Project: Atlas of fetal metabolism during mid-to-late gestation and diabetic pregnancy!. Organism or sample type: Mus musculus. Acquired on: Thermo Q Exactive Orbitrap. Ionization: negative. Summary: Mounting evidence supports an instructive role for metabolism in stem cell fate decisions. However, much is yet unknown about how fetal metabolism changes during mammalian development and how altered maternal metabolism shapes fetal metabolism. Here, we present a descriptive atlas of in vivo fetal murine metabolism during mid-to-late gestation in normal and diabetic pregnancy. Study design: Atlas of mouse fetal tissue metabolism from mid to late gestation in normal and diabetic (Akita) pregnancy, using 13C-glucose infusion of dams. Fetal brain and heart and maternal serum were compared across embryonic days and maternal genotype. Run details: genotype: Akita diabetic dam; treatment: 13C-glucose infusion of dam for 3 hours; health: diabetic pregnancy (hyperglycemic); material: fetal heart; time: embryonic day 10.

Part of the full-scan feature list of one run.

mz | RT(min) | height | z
225.0137 | 12.87 | 1.9e4 | -
413.0203 | 12.87 | 1.7e4 | -
543.1670 | 12.87 | 1.6e4 | -
355.0535 | 12.87 | 1.4e4 | -
357.0427 | 12.87 | 1.4e4 | -
269.0040 | 12.87 | 1.4e4 | -
377.0348 | 12.87 | 1.3e4 | -
323.0721 | 12.87 | 1.2e4 | -
558.3003 | 12.87 | 1.2e4 | -
195.0847 | 12.93 | 4.8e5 | 1
271.0801 | 12.93 | 2.3e5 | 1
369.1961 | 12.93 | 2.1e5 | 1
347.2143 | 12.93 | 1.9e5 | 1
293.0619 | 12.93 | 1.8e5 | 1
384.1904 | 12.93 | 8.4e4 | 1
235.0775 | 12.93 | 7.6e4 | -
521.3249 | 12.93 | 5.9e4 | 1
257.0855 | 12.93 | 5.4e4 | -
229.0605 | 12.93 | 5.2e4 | -
391.1780 | 12.93 | 4.1e4 | -
156.0761 | 12.93 | 4.1e4 | -
391.0383 | 12.93 | 3.6e4 | -
301.0492 | 12.93 | 3.2e4 | -
213.0828 | 12.93 | 3.1e4 | -
362.1461 | 12.93 | 2.8e4 | -
251.0928 | 12.93 | 2.6e4 | -
295.0321 | 12.93 | 2.5e4 | -
489.1551 | 12.93 | 2.2e4 | -
543.3075 | 12.93 | 2.0e4 | -
385.1601 | 12.93 | 1.5e4 | -
482.1668 | 12.93 | 1.4e4 | -
565.1494 | 12.93 | 1.3e4 | -
309.0358 | 12.93 | 1.3e4 | -
174.1002 | 12.98 | 7.0e4 | -
315.0435 | 12.98 | 5.5e4 | -
178.0582 | 12.98 | 5.4e4 | -
279.0674 | 12.98 | 5.4e4 | -
182.0080 | 12.98 | 4.5e4 | -
182.9783 | 12.98 | 2.7e4 | -
173.0796 | 12.98 | 2.5e4 | -
